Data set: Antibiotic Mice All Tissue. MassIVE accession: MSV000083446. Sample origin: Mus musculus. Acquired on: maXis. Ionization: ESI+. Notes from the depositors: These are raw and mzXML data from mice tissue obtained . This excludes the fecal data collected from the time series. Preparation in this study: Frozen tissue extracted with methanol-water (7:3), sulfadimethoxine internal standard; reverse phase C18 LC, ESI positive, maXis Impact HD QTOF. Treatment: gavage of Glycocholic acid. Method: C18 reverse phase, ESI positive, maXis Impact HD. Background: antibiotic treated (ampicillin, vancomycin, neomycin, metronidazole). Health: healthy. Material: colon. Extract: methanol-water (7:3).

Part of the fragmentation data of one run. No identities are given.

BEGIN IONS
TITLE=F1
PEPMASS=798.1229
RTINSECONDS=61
160.0760 999
161.0795 114
162.0607 27
162.0846 18
163.0604 19
177.1021 188
178.0649 17
187.1071 20
323.0203 17
340.0391 19
396.1736 18
458.2084 19
622.0303 119
623.0227 53
END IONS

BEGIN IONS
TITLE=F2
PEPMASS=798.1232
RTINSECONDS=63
160.0748 999
161.0234 37
161.0818 304
177.1026 221
193.0751 33
204.0915 36
207.1143 38
265.0840 35
313.1547 40
350.0955 37
409.0126 32
622.0316 294
623.0302 50
626.1836 45
END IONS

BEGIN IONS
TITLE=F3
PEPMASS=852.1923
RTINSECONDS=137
86.0835 116
86.0979 170
116.0720 133
138.0535 84
185.1634 67
186.0840 88
204.0816 161
229.1565 385
231.1328 81
231.1697 999
232.1787 163
451.1945 65
622.0300 420
623.0319 161
END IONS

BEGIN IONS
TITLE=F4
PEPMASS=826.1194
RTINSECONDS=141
126.0557 28
138.0539 71
168.0692 48
188.0709 433
189.0761 77
204.0840 38
205.0725 34
205.0974 217
206.0993 52
621.9403 39
622.0306 999
623.0342 113
624.0178 32
639.2243 26
END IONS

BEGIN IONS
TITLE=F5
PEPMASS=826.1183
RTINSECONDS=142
132.0826 30
138.0582 27
146.0606 38
163.0638 26
168.0678 39
188.0707 473
189.0739 84
204.0838 71
205.0971 248
206.0995 20
274.0839 32
622.0297 999
623.0343 110
624.0296 56
END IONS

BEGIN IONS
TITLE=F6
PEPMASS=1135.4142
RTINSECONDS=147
121.0305 70
168.0678 108
204.0873 602
205.0913 84
274.0933 999
275.0935 179
292.1021 990
293.1081 119
366.1393 691
367.1413 128
454.1538 147
528.1959 192
657.2377 731
658.2291 165
END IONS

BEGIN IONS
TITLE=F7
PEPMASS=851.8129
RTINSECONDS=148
138.0522 140
163.0582 142
167.0350 179
168.0655 221
197.0438 116
204.0883 313
229.1538 782
231.1716 196
265.0903 121
274.0921 999
275.0959 151
292.1024 754
366.1404 931
367.1438 124
END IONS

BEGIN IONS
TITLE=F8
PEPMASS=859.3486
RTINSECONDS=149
163.0592 530
168.0650 161
173.0917 276
186.0728 101
204.0864 999
205.0869 90
274.0916 97
325.1101 153
366.1387 303
528.1972 105
532.2616 115
690.2432 97
704.3470 429
705.3494 177
END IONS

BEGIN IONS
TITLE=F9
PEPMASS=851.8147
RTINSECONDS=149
163.0621 130
168.0667 94
204.0907 210
229.1543 999
230.1463 62
231.1680 407
274.0926 368
292.0995 160
293.0983 78
330.1676 92
353.1234 59
366.1432 273
528.1838 135
622.0291 121
END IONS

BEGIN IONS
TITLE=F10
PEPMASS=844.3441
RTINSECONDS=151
138.0562 167
163.0625 369
173.0927 321
186.0786 127
204.0859 999
325.1148 122
366.1415 329
367.1412 109
454.2187 113
501.2727 119
528.1896 193
532.2617 97
704.3491 351
705.3641 206
END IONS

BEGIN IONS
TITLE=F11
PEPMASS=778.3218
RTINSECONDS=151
126.0526 79
145.0486 87
163.0596 316
168.0655 148
173.0923 313
186.0741 94
204.0858 999
205.0907 111
274.1385 81
366.1379 236
501.2640 91
532.2565 122
704.3438 279
705.3507 145
END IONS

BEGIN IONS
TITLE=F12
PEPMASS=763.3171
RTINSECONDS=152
145.0507 101
163.0582 367
168.0665 138
173.0921 408
186.0756 104
204.0862 999
274.1413 110
295.1011 75
366.1397 269
431.2071 79
501.2619 87
532.2640 114
704.3448 372
705.3403 130
END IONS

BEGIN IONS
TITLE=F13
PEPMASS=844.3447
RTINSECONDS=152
163.0603 439
164.0647 94
168.0688 125
173.0930 233
186.0805 78
204.0866 999
205.0882 133
274.1386 116
295.0992 92
325.1141 210
366.1393 285
532.2668 95
704.3448 442
705.3622 139
END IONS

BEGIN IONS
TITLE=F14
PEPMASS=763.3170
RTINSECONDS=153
138.0560 93
145.0507 118
163.0609 350
168.0648 128
173.0931 274
186.0757 110
204.0859 999
205.0924 116
274.1428 113
366.1396 176
528.1932 135
532.2708 131
704.3471 272
705.3519 123
END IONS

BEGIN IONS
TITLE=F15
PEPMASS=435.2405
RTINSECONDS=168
140.0682 128
141.1014 103
185.0912 205
187.1076 111
203.1015 983
211.1438 164
226.1575 103
230.0432 999
231.0976 468
244.1670 233
245.1614 93
325.1854 170
341.1797 93
358.2101 129
END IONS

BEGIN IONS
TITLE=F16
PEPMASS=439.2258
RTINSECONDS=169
110.0725 419
143.1184 804
171.1112 256
215.1403 999
221.1046 162
227.1010 260
230.0428 968
231.0445 228
267.1118 292
354.1711 142
356.1433 151
378.1400 229
396.1530 299
424.1512 160
END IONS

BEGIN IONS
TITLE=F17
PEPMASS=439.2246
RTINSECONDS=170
110.0716 496
143.1183 526
171.1124 217
199.1084 335
215.1385 999
221.1040 187
227.1032 315
230.0425 753
231.0463 146
239.1155 165
267.1072 288
356.1475 383
396.1497 270
424.1473 258
END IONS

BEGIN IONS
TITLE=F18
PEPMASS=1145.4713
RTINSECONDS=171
204.0866 149
233.1476 344
274.0921 73
461.2460 105
497.2623 999
498.2636 243
499.2226 166
659.3042 105
660.3148 95
821.3571 194
822.3749 155
983.4393 92
984.4161 78
1145.4677 103
END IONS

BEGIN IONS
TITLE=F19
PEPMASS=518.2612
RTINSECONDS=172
126.0568 102
146.0596 96
177.0532 95
181.0990 465
183.0804 113
184.0771 99
197.1230 99
198.1128 127
209.0874 701
210.1070 150
213.1222 999
214.1348 100
268.0850 131
310.1769 326
END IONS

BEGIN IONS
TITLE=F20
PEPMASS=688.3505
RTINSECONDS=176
102.0534 149
129.1033 126
147.1130 181
148.1171 107
218.1512 362
229.0804 750
230.0794 117
245.0773 553
330.1331 116
331.2076 119
331.2366 137
358.1224 999
358.1576 124
688.3521 603
END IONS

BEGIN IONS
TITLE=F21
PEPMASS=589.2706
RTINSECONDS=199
86.0950 177
157.1342 999
158.1346 123
185.1290 974
185.1638 94
213.1624 80
227.1287 65
272.1210 97
284.1945 70
310.1758 105
385.2058 94
569.1202 139
570.1274 72
587.1401 273
END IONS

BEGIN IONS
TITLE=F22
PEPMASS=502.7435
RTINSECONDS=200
116.0714 238
120.0817 328
157.1321 139
175.1192 146
183.1485 634
184.1483 121
185.1565 114
207.0682 172
211.1468 320
235.1064 999
236.1093 127
360.1617 109
371.6943 120
461.2055 162
END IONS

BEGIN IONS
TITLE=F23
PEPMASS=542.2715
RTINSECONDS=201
166.0837 151
169.1350 174
187.1440 166
200.0891 342
211.1393 240
213.1227 166
253.1552 237
265.1537 999
266.1540 238
293.1445 329
295.1657 777
296.1618 158
313.1754 495
314.1799 150
END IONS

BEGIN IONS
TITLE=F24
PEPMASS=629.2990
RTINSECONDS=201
101.0714 48
147.0466 51
166.0461 49
207.0684 64
209.0900 126
213.1216 999
214.1271 146
220.0994 51
227.1033 51
268.0844 57
285.1690 70
327.1771 51
359.1637 51
595.2623 53
END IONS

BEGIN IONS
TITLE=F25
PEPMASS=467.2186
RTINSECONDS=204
110.0734 89
129.1035 119
135.0448 75
136.0751 325
145.0292 113
163.0394 999
177.0499 95
183.1526 78
220.0976 900
229.1524 110
251.1034 277
252.1055 101
291.1707 314
308.1987 281
END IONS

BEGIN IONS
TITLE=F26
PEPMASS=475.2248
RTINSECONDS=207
120.0821 86
136.0753 999
137.0791 86
156.0749 250
213.1256 83
235.1203 177
247.1283 101
253.1295 901
254.1326 128
265.1166 337
292.1297 169
293.1143 111
350.1362 76
437.2507 89
END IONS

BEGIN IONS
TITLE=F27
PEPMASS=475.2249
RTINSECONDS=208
110.0701 103
136.0767 999
137.0779 101
147.0446 105
156.0774 310
213.1246 61
221.0912 76
235.1185 190
236.1195 74
253.1292 778
254.1303 98
265.1192 308
292.1291 99
293.1145 155
END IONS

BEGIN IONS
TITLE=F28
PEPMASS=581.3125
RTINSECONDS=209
145.0977 99
173.0932 101
197.1281 126
215.1389 999
216.1428 119
225.1231 136
243.1344 350
308.1555 132
326.1685 265
379.1948 166
397.2082 212
415.2157 131
563.2870 413
564.2875 129
END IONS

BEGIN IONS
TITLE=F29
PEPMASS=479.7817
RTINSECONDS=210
173.0940 114
177.0567 108
185.1625 999
187.0731 176
187.1036 250
202.0823 143
203.1049 127
213.1225 128
213.1568 274
228.1357 144
229.1092 154
396.1862 151
444.2022 141
447.2539 159
END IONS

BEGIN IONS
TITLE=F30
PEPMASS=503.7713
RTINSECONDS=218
116.0697 80
129.1036 194
136.0728 139
162.0549 999
177.0517 100
190.0483 559
197.1293 94
208.0601 461
211.1422 118
245.1494 284
251.1351 160
252.1416 82
273.1413 179
334.0918 181
END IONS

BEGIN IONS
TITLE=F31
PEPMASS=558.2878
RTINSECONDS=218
109.0268 66
162.0538 704
163.0544 76
190.0488 999
191.0533 151
208.0609 776
262.0706 84
270.0766 93
280.0782 73
316.0790 82
334.0904 193
335.0967 65
352.1034 157
556.3196 79
END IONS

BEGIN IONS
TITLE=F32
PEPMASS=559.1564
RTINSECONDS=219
109.0268 32
120.0791 33
162.0547 999
163.0604 87
177.0524 78
185.1654 34
187.1082 50
190.0480 396
191.0570 42
201.0981 31
208.0609 153
213.1263 63
251.1430 45
315.1522 31
END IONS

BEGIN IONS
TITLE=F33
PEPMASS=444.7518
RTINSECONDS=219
86.0978 235
104.1077 315
115.0866 251
143.0821 348
143.1199 244
147.1099 217
159.0926 765
184.0741 999
187.1070 268
204.1327 606
215.1364 190
226.1145 269
390.2119 554
391.2207 244
END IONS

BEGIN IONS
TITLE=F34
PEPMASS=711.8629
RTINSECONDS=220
177.0638 57
185.1644 92
190.0481 138
207.0657 50
208.0614 208
213.1304 67
213.1608 228
229.1237 100
229.1540 999
230.1533 62
352.1036 123
353.0943 64
397.2312 60
544.2109 49
END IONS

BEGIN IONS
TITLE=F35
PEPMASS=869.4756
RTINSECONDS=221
187.1041 254
258.1103 190
329.1476 205
440.1762 185
457.1993 199
553.2579 409
554.2627 236
570.2893 877
571.2786 179
666.3506 586
667.3503 275
683.3752 999
684.3724 377
869.4856 329
END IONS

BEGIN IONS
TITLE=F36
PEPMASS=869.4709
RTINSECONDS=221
207.0654 172
299.1628 170
440.1766 199
457.2008 192
553.2778 246
554.2582 258
570.2871 638
571.2913 308
638.3447 287
655.3696 189
666.3419 712
683.3672 999
684.3599 367
869.4800 338
END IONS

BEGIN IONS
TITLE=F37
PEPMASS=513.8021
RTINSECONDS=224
104.0548 159
120.0791 277
136.0747 277
143.1193 246
147.1148 168
159.0875 134
171.1121 136
206.1006 332
248.1591 148
251.1201 999
252.1208 191
279.1153 197
442.2820 393
446.2624 428
END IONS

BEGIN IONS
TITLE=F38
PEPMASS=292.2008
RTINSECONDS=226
91.0509 46
119.0488 285
147.0436 999
148.0464 120
199.0728 28
204.0995 254
205.1039 57
222.0749 31
235.0731 71
236.0793 42
250.0598 25
277.0831 29
278.0581 134
279.0633 31
END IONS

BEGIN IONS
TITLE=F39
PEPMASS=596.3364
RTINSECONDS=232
120.0828 216
185.0899 175
187.1479 251
201.1216 276
202.1253 204
227.1762 238
263.1345 592
264.1443 186
296.1960 999
297.1997 214
301.6768 176
314.2053 633
315.2063 284
427.2893 455
END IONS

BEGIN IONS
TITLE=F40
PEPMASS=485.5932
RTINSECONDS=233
104.0520 120
110.0650 84
138.0559 115
146.0595 294
158.1030 94
166.0494 999
174.0538 115
177.0530 213
197.0806 135
203.1189 145
213.1265 55
279.1263 51
295.1646 93
357.2468 79
END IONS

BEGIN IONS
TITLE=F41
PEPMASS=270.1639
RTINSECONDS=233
91.0527 67
112.1152 159
119.0523 226
120.0513 58
129.1349 89
135.0435 73
147.0433 999
148.0506 68
150.0692 78
155.1185 165
163.0734 76
191.0684 395
192.0735 56
222.1212 72
END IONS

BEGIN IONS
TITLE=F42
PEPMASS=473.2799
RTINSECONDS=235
120.0803 999
143.1174 812
165.1033 280
171.1139 454
175.1109 190
185.0935 222
187.1453 200
201.1277 169
229.1004 225
229.1493 246
245.1278 230
280.1655 219
331.2084 258
444.2949 234
END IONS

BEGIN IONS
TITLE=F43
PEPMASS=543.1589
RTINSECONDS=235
86.0977 31
109.0290 40
116.0715 42
120.0810 79
128.0510 33
132.0838 30
146.0595 999
147.0619 112
162.0533 145
174.0536 248
192.0640 107
207.0590 40
208.0555 42
215.1389 56
END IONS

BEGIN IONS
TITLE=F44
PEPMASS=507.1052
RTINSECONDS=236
86.0961 46
120.0815 49
130.0490 45
147.0476 85
175.0370 42
177.0540 39
178.0631 40
184.0644 40
228.0478 999
229.0542 149
256.0453 162
274.0503 89
331.0788 57
416.2673 57
END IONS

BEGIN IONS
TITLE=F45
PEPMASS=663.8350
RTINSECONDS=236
177.0572 217
187.1459 105
203.1203 289
208.0609 108
213.1209 100
215.1403 101
229.1550 999
230.1547 154
231.1185 103
235.1054 75
263.1386 123
339.2009 123
535.2542 77
622.0361 117
END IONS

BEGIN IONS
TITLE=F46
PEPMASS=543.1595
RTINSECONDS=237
110.0707 53
115.0874 55
120.0807 50
146.0608 999
147.0349 48
147.0637 166
162.0549 187
163.0639 48
174.0544 335
184.0696 51
192.0672 121
199.0367 100
208.0591 42
463.1949 66
END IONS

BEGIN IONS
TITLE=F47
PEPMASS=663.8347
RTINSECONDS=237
158.0966 90
177.0522 162
185.1586 82
187.1109 118
190.0502 160
203.1229 226
204.1264 173
215.1399 229
229.1540 999
231.1148 191
244.1326 87
261.1669 107
263.1332 105
302.1740 97
END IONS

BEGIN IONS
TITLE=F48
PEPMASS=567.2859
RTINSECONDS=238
136.0759 969
137.0772 155
177.0553 217
213.1230 120
235.1145 412
265.1183 999
266.1237 160
293.1126 518
340.1926 240
350.1352 167
437.2484 439
438.2559 187
550.3331 131
565.1381 243
END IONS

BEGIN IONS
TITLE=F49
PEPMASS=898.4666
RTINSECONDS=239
127.0338 81
190.0460 211
207.0657 217
208.0594 358
229.1551 999
230.1499 86
300.0909 87
316.0857 126
318.0979 105
333.1110 89
334.0965 106
336.1000 86
352.1000 134
585.3602 83
END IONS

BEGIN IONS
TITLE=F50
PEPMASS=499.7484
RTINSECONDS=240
116.0709 140
120.0845 214
136.0767 116
173.1305 221
174.1323 137
177.0616 117
201.1224 999
202.1258 227
213.1292 145
230.1131 119
263.1377 146
278.1555 129
299.2016 118
322.2090 117
END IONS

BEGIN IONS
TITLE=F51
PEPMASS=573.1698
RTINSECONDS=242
120.0817 98
145.1098 89
146.0612 125
147.0453 138
162.0308 120
162.0549 999
163.0602 151
175.0396 215
190.0461 440
207.0653 673
208.0589 181
222.0744 163
230.1274 108
426.2095 92
END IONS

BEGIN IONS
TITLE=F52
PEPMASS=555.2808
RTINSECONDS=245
120.0796 82
136.0391 999
137.0434 79
146.0568 71
147.0461 84
147.1130 73
187.1458 281
215.1353 178
221.1288 105
229.1557 195
231.1141 82
265.1570 198
511.2551 133
555.2776 247
END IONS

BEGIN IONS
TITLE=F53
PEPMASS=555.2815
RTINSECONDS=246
120.0771 122
136.0394 999
137.0446 70
146.0625 165
177.0546 93
213.1221 92
215.1422 147
217.0793 74
221.1329 94
229.1543 266
230.1338 101
249.1295 105
265.1525 195
267.1703 88
END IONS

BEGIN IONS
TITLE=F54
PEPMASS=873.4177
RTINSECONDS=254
207.0700 113
231.0611 175
231.1706 121
256.1603 134
388.0974 447
473.1886 192
480.2727 120
501.1805 839
502.1838 149
572.2156 999
573.2227 356
643.2538 719
644.2578 186
756.3344 132
END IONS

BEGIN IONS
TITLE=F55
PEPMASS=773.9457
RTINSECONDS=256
126.0219 76
229.1523 96
462.2660 175
463.2734 56
480.2758 999
481.2809 336
482.2729 115
498.2863 189
499.2895 71
500.2940 46
516.2988 102
517.3020 52
518.2879 45
546.2878 69
END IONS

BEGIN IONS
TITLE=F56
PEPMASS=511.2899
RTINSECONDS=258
120.0791 123
145.0263 80
147.1083 34
171.1493 282
177.0548 999
178.0589 101
199.1444 64
200.1471 40
213.0861 40
233.1640 86
262.1358 47
333.1740 57
346.2124 50
416.2080 89
END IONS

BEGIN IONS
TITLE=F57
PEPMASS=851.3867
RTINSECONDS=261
147.0444 91
177.0544 999
178.0606 62
207.0662 84
235.1452 203
261.1208 69
265.1560 532
266.1577 164
291.1324 177
411.1920 297
412.2012 102
441.2019 344
442.2009 112
463.1917 93
END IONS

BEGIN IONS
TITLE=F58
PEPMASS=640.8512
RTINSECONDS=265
171.1487 170
177.0577 123
199.1835 323
207.0654 142
207.1096 254
227.1726 999
228.1800 240
229.1536 111
235.1057 191
244.1706 131
263.1361 119
326.2473 310
377.1331 117
425.3127 189
END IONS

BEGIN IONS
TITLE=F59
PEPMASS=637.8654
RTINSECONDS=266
162.0498 97
175.1130 133
199.1431 152
199.1782 607
207.0660 98
227.1754 999
263.1354 124
312.2198 119
326.2444 579
327.2441 100
397.3081 99
425.3100 141
489.3062 236
588.3741 157
END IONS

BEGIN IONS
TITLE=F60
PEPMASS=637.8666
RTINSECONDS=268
86.0949 105
171.1455 217
177.0517 111
185.1637 156
192.0674 95
199.1428 189
199.1817 493
207.1116 103
227.1751 999
228.1764 118
312.2241 141
326.2422 623
425.3084 204
588.3769 137
END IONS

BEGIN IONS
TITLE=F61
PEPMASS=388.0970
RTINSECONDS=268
98.0689 73
124.1123 103
136.0824 86
144.0825 92
145.0815 85
147.0430 438
176.1395 67
182.0571 89
194.0585 64
207.1099 72
227.0025 98
228.0165 92
228.0466 999
229.0500 201
END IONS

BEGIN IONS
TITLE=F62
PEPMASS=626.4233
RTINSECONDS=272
120.0756 74
146.0569 92
155.0818 64
177.0507 207
207.0658 99
298.2041 87
413.9717 89
476.9850 78
541.0183 104
559.0336 71
623.0340 999
624.0441 345
624.3629 63
626.4217 97
END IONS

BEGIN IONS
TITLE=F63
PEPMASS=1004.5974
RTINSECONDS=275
177.0529 82
207.0583 180
369.1223 89
370.1174 70
374.2413 156
462.2597 107
480.2854 84
489.3076 999
490.3079 350
491.3096 108
516.3015 156
517.3085 89
533.2715 73
1004.6115 79
END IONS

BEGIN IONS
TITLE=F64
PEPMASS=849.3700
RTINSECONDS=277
147.0434 334
177.0551 999
178.0585 148
208.0593 114
323.0922 235
411.1917 276
439.1882 932
440.1875 238
557.2251 104
585.2224 286
586.2346 144
587.2347 127
615.2311 386
616.2393 165
END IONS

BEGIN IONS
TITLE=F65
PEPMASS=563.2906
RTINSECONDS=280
110.0724 121
116.0687 199
145.0255 180
147.0446 126
177.0551 999
178.0587 202
181.1342 102
183.0692 109
209.1280 174
225.1591 531
253.1502 131
263.1301 140
273.1633 107
466.1946 141
END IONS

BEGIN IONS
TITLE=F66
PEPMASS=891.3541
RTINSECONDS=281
167.0703 139
177.0544 999
178.0542 127
181.0474 136
207.0627 174
208.0585 110
215.1366 120
226.1164 143
291.1333 643
382.1361 126
413.1232 134
439.1856 204
565.2216 137
679.2935 122
END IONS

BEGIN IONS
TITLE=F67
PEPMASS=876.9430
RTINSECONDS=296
116.0685 66
177.0548 266
291.1336 999
292.1325 119
401.1639 111
417.1519 158
418.1574 81
439.1902 103
440.1844 76
464.2802 155
593.1984 132
594.1965 66
857.3487 316
858.3445 175
END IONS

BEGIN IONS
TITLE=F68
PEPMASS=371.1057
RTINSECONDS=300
95.0885 33
107.0876 43
131.0859 37
135.0804 51
142.0781 34
159.0825 33
182.0614 131
194.0614 60
227.1853 32
228.0475 999
229.0500 184
229.1531 32
230.0430 62
233.1474 35
END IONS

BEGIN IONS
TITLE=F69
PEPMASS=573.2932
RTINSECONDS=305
116.0700 166
120.0820 57
147.0482 50
154.0440 61
170.0795 91
237.1584 68
239.1431 94
263.1413 101
264.1395 47
265.1547 48
281.1499 67
283.1657 999
284.1698 97
311.1644 231
END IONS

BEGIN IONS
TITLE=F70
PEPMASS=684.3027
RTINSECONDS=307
126.0230 306
151.0759 999
175.0749 185
191.1061 653
205.1230 166
217.0883 157
234.0792 238
247.0962 208
290.1330 175
358.2050 289
383.2555 155
507.3527 189
508.2658 390
622.0225 233
END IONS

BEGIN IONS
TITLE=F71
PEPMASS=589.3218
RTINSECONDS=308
116.0716 167
174.0948 80
177.0531 119
187.1083 98
218.1534 249
220.0957 999
221.0970 124
227.1717 89
265.0811 69
267.1643 98
293.2120 82
325.0999 157
331.2353 68
361.1676 84
END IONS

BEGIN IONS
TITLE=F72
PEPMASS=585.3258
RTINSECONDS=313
116.0738 81
120.0793 86
204.0983 62
216.1022 999
217.1050 118
218.1542 107
246.0358 86
284.1662 121
300.0942 63
329.1843 680
330.1894 79
357.1804 152
358.1902 64
585.3227 68
END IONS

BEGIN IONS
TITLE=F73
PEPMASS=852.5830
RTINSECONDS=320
116.0780 39
177.0578 43
229.1545 79
247.2026 41
273.1853 61
344.2535 83
345.2709 38
359.2259 40
361.2830 652
362.2871 121
365.3158 86
379.2955 999
380.2995 260
496.2820 59
END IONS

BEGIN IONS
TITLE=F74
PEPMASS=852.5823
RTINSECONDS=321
86.0982 103
97.0315 68
190.0520 61
207.0602 133
229.1527 88
258.0863 87
314.1390 61
344.2522 109
361.2831 781
362.2898 263
365.3186 170
379.2943 999
380.2979 288
383.3299 81
END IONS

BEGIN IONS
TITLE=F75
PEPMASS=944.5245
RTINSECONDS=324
129.0536 92
141.0188 313
147.0687 96
159.0304 82
177.1616 94
191.1775 116
203.1754 87
217.1966 87
233.1907 86
423.3601 772
424.3635 234
441.3740 999
442.3710 305
599.3922 161
END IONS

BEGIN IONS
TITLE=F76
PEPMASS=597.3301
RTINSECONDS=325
86.0956 69
129.0952 62
129.1109 61
141.0629 64
147.1213 73
210.0897 541
211.0951 120
228.0990 102
238.0845 999
239.0879 162
256.1042 94
323.1741 454
324.1805 181
351.1677 89
END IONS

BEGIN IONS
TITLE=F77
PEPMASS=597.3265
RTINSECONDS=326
86.0933 68
147.1154 83
165.0881 91
210.0916 674
211.0909 75
228.1041 171
229.1499 65
238.0864 999
239.0893 230
256.0968 254
323.1775 386
324.1754 81
351.1752 148
369.1780 94
END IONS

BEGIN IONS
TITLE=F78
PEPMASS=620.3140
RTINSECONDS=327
168.0017 69
269.9434 60
289.9418 61
290.9186 89
331.9541 120
393.9690 256
413.9745 172
415.9742 240
455.9872 242
475.9951 248
477.9896 381
540.0085 999
541.0144 78
558.0173 510
END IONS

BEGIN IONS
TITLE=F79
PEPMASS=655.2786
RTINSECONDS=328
129.1030 162
147.0457 82
227.0950 66
233.1548 59
260.1908 121
313.1891 61
409.3495 79
415.2392 63
461.2685 129
462.2753 66
479.2707 144
486.2678 77
487.2768 72
655.2767 999
END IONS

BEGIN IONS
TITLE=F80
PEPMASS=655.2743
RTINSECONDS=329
129.1016 53
165.0900 60
177.0547 56
183.1173 50
187.1457 48
217.1310 92
227.1085 60
259.1013 50
275.1962 46
461.2671 73
479.2765 58
480.2762 46
486.2886 87
655.2792 999
END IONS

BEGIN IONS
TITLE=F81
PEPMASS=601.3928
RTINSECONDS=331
129.1017 87
151.0784 81
161.0583 80
183.1176 90
225.1230 84
232.1369 78
232.1702 999
233.1712 316
249.1639 83
311.1744 92
345.2118 162
345.2460 259
501.9223 77
599.3339 91
END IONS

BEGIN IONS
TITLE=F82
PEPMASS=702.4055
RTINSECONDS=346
116.0695 112
157.1010 47
173.1283 52
184.0714 272
201.1320 50
297.1528 52
333.1804 999
334.1848 233
337.2359 89
402.2410 46
446.2411 48
448.2738 44
474.2560 107
700.4279 48
END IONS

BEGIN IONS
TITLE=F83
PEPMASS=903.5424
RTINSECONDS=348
170.1238 25
177.0573 45
183.1466 23
187.0716 25
229.1558 78
338.2404 28
357.2093 23
380.1791 24
567.3085 26
589.1226 28
589.1769 29
589.2966 999
590.3036 313
591.3038 138
END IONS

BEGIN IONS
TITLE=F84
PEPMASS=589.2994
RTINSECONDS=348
120.0859 97
151.0787 87
191.1227 115
251.1395 92
266.0796 132
284.1253 114
333.1597 135
334.1511 89
379.1552 253
397.3440 91
446.2465 142
447.2373 131
492.2481 291
589.2974 999
END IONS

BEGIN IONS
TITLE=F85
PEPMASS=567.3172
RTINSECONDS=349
86.0966 123
116.0692 62
140.0535 55
167.0690 100
191.1073 102
198.0914 548
199.0928 143
226.0877 999
227.0940 174
228.0884 79
229.1605 96
311.1763 102
339.1715 122
347.1985 57
END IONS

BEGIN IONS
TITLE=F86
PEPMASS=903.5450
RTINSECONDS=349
133.1068 53
208.1124 66
209.0812 55
249.1278 70
289.2073 53
312.1974 60
418.3382 51
540.9780 53
589.1934 65
589.2970 999
590.3011 351
591.3038 187
592.3151 70
900.5180 68
END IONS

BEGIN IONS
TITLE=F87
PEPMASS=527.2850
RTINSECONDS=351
123.0436 999
124.0472 68
137.0584 91
147.0430 378
151.0752 72
159.1199 95
165.0899 66
305.2225 68
305.2449 93
306.2508 86
333.2455 590
334.2449 215
357.2440 80
381.2442 86
END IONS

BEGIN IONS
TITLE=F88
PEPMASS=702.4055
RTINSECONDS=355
116.0693 47
120.0830 32
184.0751 113
215.1387 33
229.1563 98
287.1815 83
333.1372 55
333.1804 999
334.1851 191
361.1793 34
430.2333 30
446.2650 48
474.2670 67
475.2600 56
END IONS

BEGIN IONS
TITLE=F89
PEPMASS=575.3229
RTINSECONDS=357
110.0707 45
158.0959 113
165.0915 113
172.1142 142
206.1025 145
229.1551 227
271.1807 999
272.1857 110
273.1835 51
299.1776 408
300.1812 155
319.1851 108
399.2431 140
412.2546 70
END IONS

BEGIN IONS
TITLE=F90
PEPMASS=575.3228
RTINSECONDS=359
97.0577 46
116.0692 94
158.0973 138
172.1146 114
201.1605 50
229.1615 75
271.1797 999
272.1854 150
299.1788 394
319.1919 121
347.1781 83
399.2548 126
400.2559 132
412.2631 110
END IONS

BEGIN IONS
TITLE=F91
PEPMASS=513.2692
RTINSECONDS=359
123.0434 999
137.0621 121
138.0693 87
147.0400 257
163.0769 91
165.0969 104
201.0571 78
245.0438 111
277.2163 196
289.2209 79
305.2074 667
306.2132 77
338.2229 90
475.7708 83
END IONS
